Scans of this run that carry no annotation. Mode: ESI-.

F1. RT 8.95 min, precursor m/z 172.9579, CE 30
154.947[999]; 155.947[220]; 172.958[94]; 156.944[82]

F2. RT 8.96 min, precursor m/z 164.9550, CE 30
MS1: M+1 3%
164.955[999]; 121.029[874]; 98.963[164]; 149.010[110]

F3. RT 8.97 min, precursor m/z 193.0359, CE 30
157.002[999]; 174.901[476]; 80.965[318]; 112.015[287]; 103.006[231]; 85.040[195]; 143.133[187]

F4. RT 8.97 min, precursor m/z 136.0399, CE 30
109.942[999]; 94.980[87]; 66.010[82]; 93.021[61]

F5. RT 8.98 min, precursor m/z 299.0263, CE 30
299.026[999]; 202.079[948]; 282.995[695]; 203.086[477]; 283.997[119]; 241.085[55]; 281.017[52]; 253.252[46]; 150.989[42]

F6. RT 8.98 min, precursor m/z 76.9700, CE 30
76.970[999]; 63.941[5]

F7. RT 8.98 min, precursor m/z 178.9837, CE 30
178.984[999]; 136.028[112]; 87.009[83]; 66.010[72]; 58.994[68]

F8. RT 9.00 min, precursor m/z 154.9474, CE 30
154.947[999]; 113.061[55]; 41.998[45]; 134.973[31]; 92.050[26]; 95.864[16]

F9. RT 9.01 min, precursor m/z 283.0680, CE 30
202.079[999]; 203.086[452]; 243.013[72]

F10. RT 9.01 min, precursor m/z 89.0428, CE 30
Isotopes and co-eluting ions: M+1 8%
89.043[999]; 43.019[63]; 60.975[26]

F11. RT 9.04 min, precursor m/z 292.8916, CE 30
202.079[999]; 274.881[559]; 203.086[530]; 221.155[223]; 236.105[207]; 292.893[87]; 275.880[63]; 220.147[59]; 96.960[54]

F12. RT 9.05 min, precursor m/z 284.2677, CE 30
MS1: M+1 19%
202.079[999]; 284.268[842]; 203.086[444]

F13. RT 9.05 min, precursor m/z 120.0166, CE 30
76.970[999]; 120.019[353]; 93.021[172]; 101.006[165]; 94.981[123]; 77.969[68]; 117.001[49]

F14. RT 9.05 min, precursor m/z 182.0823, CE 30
112.961[999]; 159.009[93]

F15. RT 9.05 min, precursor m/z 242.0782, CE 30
202.079[999]; 203.087[488]; 198.114[133]; 225.026[69]; 184.015[69]; 141.067[64]; 126.056[61]; 202.102[53]; 137.098[43]

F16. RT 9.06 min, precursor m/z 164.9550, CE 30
121.029[999]; 164.955[734]; 98.963[156]; 149.009[126]

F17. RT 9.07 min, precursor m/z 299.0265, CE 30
202.079[999]; 299.026[784]; 282.995[565]; 203.086[463]; 283.995[84]; 241.085[45]

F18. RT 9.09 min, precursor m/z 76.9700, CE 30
76.970[999]

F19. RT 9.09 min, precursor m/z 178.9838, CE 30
178.984[999]; 66.010[232]; 136.027[214]; 74.037[82]

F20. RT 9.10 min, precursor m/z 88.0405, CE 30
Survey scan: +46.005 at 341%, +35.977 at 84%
88.041[999]; 43.019[168]; 41.999[91]; 41.003[72]; 73.011[69]; 44.014[67]; 59.014[60]; 60.975[59]

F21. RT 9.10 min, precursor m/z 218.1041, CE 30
202.079[999]; 203.086[524]; 176.930[59]

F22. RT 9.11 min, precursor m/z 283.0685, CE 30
202.079[999]; 203.086[476]; 243.011[69]

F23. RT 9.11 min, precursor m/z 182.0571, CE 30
112.961[999]; 159.008[192]; 75.913[44]; 158.993[41]

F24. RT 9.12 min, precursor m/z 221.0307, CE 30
178.984[999]; 221.031[867]; 202.079[838]; 203.086[378]; 78.959[61]; 179.984[56]; 202.055[43]

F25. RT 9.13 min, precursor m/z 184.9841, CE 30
135.945[999]; 114.958[702]; 97.066[73]; 41.999[50]; 184.985[45]; 113.061[43]

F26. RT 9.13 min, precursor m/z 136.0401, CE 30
109.942[999]

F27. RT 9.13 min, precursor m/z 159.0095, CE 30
159.009[999]; 119.017[719]; 133.026[214]; 129.056[152]; 134.973[146]; 66.010[66]; 113.062[61]; 76.970[43]

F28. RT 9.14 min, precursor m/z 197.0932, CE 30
178.984[999]; 126.056[179]; 154.947[154]; 179.984[87]

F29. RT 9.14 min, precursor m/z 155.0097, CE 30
41.998[999]; 85.004[401]; 125.960[355]; 84.009[309]

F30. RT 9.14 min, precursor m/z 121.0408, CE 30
93.021[999]; 78.967[399]; 77.970[346]; 61.988[309]; 41.999[229]; 76.970[221]; 66.010[132]; 41.015[119]; 70.030[70]; 78.974[68]; 79.957[67]; 103.022[59]; 96.978[58]; 103.003[48]; 119.017[47]

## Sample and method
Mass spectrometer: Thermo Orbitrap Exploris 120
Study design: Untargeted metabolomics of wild-type and CRISPR TIGAR-knockout HT-29 Cl.16E goblet-like colon cells grown in bicarbonate-free DMEM with dialyzed serum. The design compares knockout with wild type, three biological replicates each, to see effects on the pentose phosphate pathway.
This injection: run type: pooled QC; material: Tumor cells; chromatography: HILIC; ACQUITY UPLC BEH Amide (150 x 2.1 mm, 1.7 μm)
Data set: Comparative Untargeted Metabolomics of TIGAR-Knockout and Control HT29 CL.16E Cells
